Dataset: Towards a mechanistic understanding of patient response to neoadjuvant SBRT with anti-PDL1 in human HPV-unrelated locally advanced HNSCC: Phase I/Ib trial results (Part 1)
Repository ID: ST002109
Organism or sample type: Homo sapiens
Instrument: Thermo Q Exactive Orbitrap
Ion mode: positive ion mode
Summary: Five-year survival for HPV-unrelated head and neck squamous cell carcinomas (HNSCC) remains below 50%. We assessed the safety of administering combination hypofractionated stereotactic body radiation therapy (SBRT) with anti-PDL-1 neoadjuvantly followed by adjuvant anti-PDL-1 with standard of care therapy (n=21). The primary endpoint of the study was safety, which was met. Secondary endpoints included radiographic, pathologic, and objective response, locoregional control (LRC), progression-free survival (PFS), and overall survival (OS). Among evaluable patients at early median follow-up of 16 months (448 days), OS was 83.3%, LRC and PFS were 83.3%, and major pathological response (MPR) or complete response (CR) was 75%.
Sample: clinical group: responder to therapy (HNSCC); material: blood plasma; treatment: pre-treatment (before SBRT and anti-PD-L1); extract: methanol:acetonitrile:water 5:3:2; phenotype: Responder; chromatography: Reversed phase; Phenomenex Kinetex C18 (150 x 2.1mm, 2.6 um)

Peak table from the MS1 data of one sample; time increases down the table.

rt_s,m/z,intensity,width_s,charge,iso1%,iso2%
42,158.012,1.4e5,2,-,-,-
42,508.188,1.3e5,2,1,45,-
42,152.071,1.2e5,19,-,-,-
42,464.131,1.1e5,19,-,-,-
42,112.018,1.1e5,2,-,-,-
42,84.058,1.1e5,8,-,-,-
42,390.111,9.0e4,20,-,-,-
42,434.170,8.5e4,4,-,-,-
42,120.024,8.5e4,6,-,-,-
42,153.091,8.5e4,67,-,-,-
42,162.034,8.4e4,2,-,-,-
42,95.044,8.1e4,3,-,-,-
42,106.539,7.8e4,3,-,-,-
42,208.039,7.6e4,2,-,-,-
42,199.180,7.3e4,9,-,-,-
42,536.165,7.0e4,4,-,-,-
42,75.101,6.9e4,4,-,-,-
42,264.180,6.9e4,2,-,-,-
42,481.157,6.4e4,7,-,-,-
42,89.507,6.2e4,5,-,-,-
42,171.102,6.2e4,67,-,-,-
42,190.029,6.0e4,2,-,-,-
42,241.216,5.9e4,66,-,-,-
42,100.051,5.8e4,33,-,-,-
42,287.149,5.5e4,3,-,-,-
42,332.207,5.4e4,4,-,-,-
42,153.033,5.1e4,2,-,-,-
42,219.086,4.8e4,3,-,-,-
42,115.087,4.6e4,12,-,-,-
42,195.138,4.6e4,63,-,-,-
42,447.117,4.2e4,18,-,-,-
42,268.978,3.8e4,18,-,-,-
42,146.081,2.4e5,21,-,-,-
42,97.534,2.0e5,3,-,-,-
42,111.021,2.0e5,3,-,-,-
42,143.040,2.0e5,3,-,-,-
42,262.907,1.9e5,3,-,-,-
42,134.039,1.7e5,3,-,-,-
42,139.018,1.7e5,3,-,-,-
42,129.046,1.5e5,64,-,-,-
